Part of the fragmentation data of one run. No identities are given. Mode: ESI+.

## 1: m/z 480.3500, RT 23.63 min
Strong, > 40 %:
339.3367, 462.3838
Medium, 10–40 %:
104.0618, 181.0115, 240.1326, 463.3669
Weak, ≤ 10 %:
184.0615, 421.3907, 461.4203

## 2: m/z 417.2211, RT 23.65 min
Strong, > 40 %:
207.0540, 223.0692, 354.3468, 399.2764
Medium, 10–40 %:
117.0130, 193.0835, 209.0539, 211.0735, 219.0862, 233.0868, 295.1412, 297.1840, 311.2043, 321.1052, 339.1671, 361.1946, 381.3714, 398.2982
Weak, ≤ 10 %:
104.9928, 167.0707, 195.2221, 217.0610, 307.1516, 336.3181, 400.1916

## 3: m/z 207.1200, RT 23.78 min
Strong, > 40 %:
91.0690, 129.0400
Medium, 10–40 %:
189.1909
Weak, ≤ 10 %:
151.1752

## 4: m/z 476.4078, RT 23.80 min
Strong, > 40 %:
364.3112, 459.3175
Medium, 10–40 %:
365.3324, 403.3244, 415.2033, 420.2704, 433.3133, 458.2729
Weak, ≤ 10 %:
209.1206, 321.3245, 356.2442, 363.2651, 419.2750, 441.3409

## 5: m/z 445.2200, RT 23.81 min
Strong, > 40 %:
307.1534, 325.1881, 427.2497
Medium, 10–40 %:
327.1586, 429.1359
Weak, ≤ 10 %:
205.1103, 323.1934, 367.2101, 389.2619, 428.2426

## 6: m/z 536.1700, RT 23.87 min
Strong, > 40 %:
281.0513, 299.0619, 415.0367
Medium, 10–40 %:
149.0450, 167.0555, 184.0735, 344.9764, 359.0287
Weak, ≤ 10 %:
104.1071, 221.0846, 223.0636, 239.0951, 341.0182, 395.3065, 476.8704, 493.2888, 503.1073

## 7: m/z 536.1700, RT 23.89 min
Strong, > 40 %:
503.1113, 519.1814
Medium, 10–40 %:
281.0280, 395.4317, 518.5536
Weak, ≤ 10 %:
393.3036, 394.4019, 475.3983

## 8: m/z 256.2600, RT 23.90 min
Strong, > 40 %:
238.2173, 239.1619
Medium, 10–40 %:
186.1469, 196.2475, 197.2117, 210.2377, 221.2486
Weak, ≤ 10 %:
109.1234, 155.1637, 156.1251, 214.2146, 224.2678

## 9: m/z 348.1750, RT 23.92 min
Strong, > 40 %:
330.2596, 331.1952
Medium, 10–40 %:
195.1387, 196.1592, 207.2613, 275.3268, 292.2212, 303.9673, 313.1785, 329.3465
Weak, ≤ 10 %:
149.1564, 153.1187, 155.1334, 191.1454, 206.1350, 208.1994, 222.1124, 225.1965, 226.1543, 236.2295, 237.2660, 248.3057, 256.1814, 260.2344, 278.2563, 285.2129, 289.2367, 293.1137, 295.2952, 302.2776, 306.1958, 307.1106, 311.2171, 312.3293, 316.2340, 320.3243

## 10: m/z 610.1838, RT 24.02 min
Strong, > 40 %:
149.0451, 221.0846, 285.0100, 299.0622, 355.0704
Medium, 10–40 %:
167.0557, 239.0952, 281.0514, 292.2025, 344.9771, 400.9850, 418.9957
Weak, ≤ 10 %:
225.0432, 266.9995, 376.2597, 415.0367

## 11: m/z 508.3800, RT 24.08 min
Strong, > 40 %:
367.3323
Medium, 10–40 %:
104.0614, 421.2874, 447.2499, 490.4006, 491.3894

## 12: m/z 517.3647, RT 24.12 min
Strong, > 40 %:
481.3956, 499.3681
Medium, 10–40 %:
323.2186, 473.6718, 500.4160
Weak, ≤ 10 %:
193.0085, 269.2054, 325.1532, 337.1936, 385.2621, 395.3331, 397.1920, 413.2651, 439.3818, 441.4154, 443.3021, 457.3086, 459.3649, 460.4499, 461.2973, 482.3357, 485.3571, 489.3798

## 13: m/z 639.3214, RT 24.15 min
Strong, > 40 %:
611.3738
Medium, 10–40 %:
369.1660, 583.3284
Weak, ≤ 10 %:
433.1931, 612.0582, 621.3517

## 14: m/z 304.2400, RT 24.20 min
Strong, > 40 %:
202.0929, 286.2968
Medium, 10–40 %:
201.0981
Weak, ≤ 10 %:
220.2119, 285.2983, 287.1787

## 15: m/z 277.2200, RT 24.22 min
Strong, > 40 %:
175.1107
Medium, 10–40 %:
111.0805, 163.1453, 259.2011, 277.2175
Weak, ≤ 10 %:
135.0409, 137.0756, 146.1240, 149.0410, 151.1511, 165.0598, 203.1677

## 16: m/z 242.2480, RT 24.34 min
Strong, > 40 %:
182.1844, 224.2656, 225.2488
Medium, 10–40 %:
104.1377, 116.1369, 178.2103, 183.0525, 196.2304, 198.0303, 211.0680, 214.2411
Weak, ≤ 10 %:
57.0749, 111.0289, 142.1562, 144.1554, 158.1163, 197.1295, 210.1752

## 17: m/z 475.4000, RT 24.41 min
Strong, > 40 %:
363.2754, 419.1962
Medium, 10–40 %:
321.2727, 403.3854, 457.3154, 460.3900
Weak, ≤ 10 %:
209.1134, 364.2730, 439.3196

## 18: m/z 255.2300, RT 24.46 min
Strong, > 40 %:
237.1890
Medium, 10–40 %:
219.1535
Weak, ≤ 10 %:
157.0634, 171.1167, 185.0972, 195.1323, 199.1374

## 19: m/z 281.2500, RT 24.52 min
Strong, > 40 %:
263.2939
Medium, 10–40 %:
151.1696, 183.2108, 207.1722, 235.2351, 245.2877, 264.2691
Weak, ≤ 10 %:
111.1081, 123.1310, 137.1223, 179.1145, 193.1631, 197.1634, 205.2478, 211.1724, 221.1841, 223.2557, 225.2462, 239.1990

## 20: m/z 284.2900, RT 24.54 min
Strong, > 40 %:
266.2394
Medium, 10–40 %:
224.2794, 240.1953, 254.2751, 256.1949, 267.1745
Weak, ≤ 10 %:
81.0710, 95.0671, 109.1306, 111.1252, 137.1471, 200.0384, 242.2277, 249.2486, 251.2278

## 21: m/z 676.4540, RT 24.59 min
Strong, > 40 %:
184.0587
Weak, ≤ 10 %:
658.5870

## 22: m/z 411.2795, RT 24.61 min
Strong, > 40 %:
369.2482, 393.3313
Medium, 10–40 %:
205.1691, 291.1550, 307.2004, 333.2372, 351.3421, 355.3006, 375.3712, 392.3902, 394.2602
Weak, ≤ 10 %:
193.1784, 217.2268, 219.2468, 229.1484, 245.2359, 259.2631, 267.2983, 271.2497, 279.3267, 289.2674, 299.2879, 319.2641, 323.2180, 327.2985, 337.3650, 353.3340, 365.3150, 367.4457, 379.2716, 383.3809

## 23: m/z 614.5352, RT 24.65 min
Strong, > 40 %:
502.4792
Medium, 10–40 %:
460.4850, 475.4562
Weak, ≤ 10 %:
501.4872, 503.4595, 596.5787

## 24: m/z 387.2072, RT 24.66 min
Strong, > 40 %:
309.1967, 331.2480, 369.3123, 370.3283
Medium, 10–40 %:
205.1612, 267.2829, 327.2447, 341.2654, 351.2906
Weak, ≤ 10 %:
163.1662, 177.2036, 203.1649, 215.1577, 223.2328, 233.1792, 247.2006, 253.2556, 255.1931, 265.2063, 269.1785, 271.1976, 275.2221, 283.1705, 301.2675, 303.1895, 313.2737, 315.1835, 317.2388, 325.3307, 329.3432, 330.2925, 345.3322, 352.3229, 358.4085, 359.3602, 373.2931

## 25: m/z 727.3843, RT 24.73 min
Strong, > 40 %:
727.3770
Medium, 10–40 %:
128.9536, 184.0737, 543.4941, 639.3215, 669.3328
Weak, ≤ 10 %:
91.8845, 118.1227, 120.9669, 140.9472, 146.9820, 388.0463, 433.1559, 464.4826, 544.4991, 583.2536, 606.5504, 667.4921, 668.4928, 670.7448

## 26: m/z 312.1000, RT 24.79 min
Strong, > 40 %:
294.2760
Medium, 10–40 %:
284.3018, 293.3089
Weak, ≤ 10 %:
207.1371, 234.1061, 276.3325, 281.3293

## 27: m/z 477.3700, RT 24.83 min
Strong, > 40 %:
364.2864, 459.4178, 460.3586
Medium, 10–40 %:
269.2172, 322.3040, 363.2878, 365.2780, 403.2905, 417.3470, 419.3750, 421.3250, 441.3767, 461.3863
Weak, ≤ 10 %:
195.2135, 207.1545, 210.8857, 237.2603, 255.1787, 267.2063, 283.2384, 309.2870, 317.3279, 321.3820, 355.3447, 357.3001, 361.2831, 373.2648, 389.3894, 399.2009, 404.3828, 420.3757, 431.4966, 433.4798, 458.4186, 462.4674, 468.7301

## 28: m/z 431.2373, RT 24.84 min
Strong, > 40 %:
207.0777, 227.1283, 311.1713, 320.9476, 413.2387
Medium, 10–40 %:
117.0549, 193.1092, 205.0873, 223.1165, 233.1061, 309.1693, 318.9318, 327.2086, 335.2662, 353.2191, 375.1511
Weak, ≤ 10 %:
105.0203, 129.0152, 167.0363, 209.0383, 211.0147, 225.1465, 237.2082, 247.2153, 293.2193, 313.1971, 325.2451, 343.1373, 371.2855, 395.3572, 414.4027

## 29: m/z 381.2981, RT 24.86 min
Strong, > 40 %:
363.2938
Medium, 10–40 %:
289.2511
Weak, ≤ 10 %:
259.1544, 321.2977, 323.2226, 325.2380, 335.3299, 345.2488

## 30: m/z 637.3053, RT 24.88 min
Strong, > 40 %:
581.2426
Medium, 10–40 %:
393.0863, 525.1807, 637.3051
Weak, ≤ 10 %:
337.0238, 469.1171

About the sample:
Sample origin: Homo sapiens
Instrument: LTQ Orbitrap Velos
Study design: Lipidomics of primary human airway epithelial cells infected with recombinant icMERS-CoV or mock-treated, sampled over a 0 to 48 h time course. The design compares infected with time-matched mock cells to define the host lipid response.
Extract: MPLEx chloroform/methanol, lipid phase
Treatment: mock infection
Material: primary human airway epithelial cells
Method: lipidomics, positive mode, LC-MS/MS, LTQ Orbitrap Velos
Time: 36 h
Dataset: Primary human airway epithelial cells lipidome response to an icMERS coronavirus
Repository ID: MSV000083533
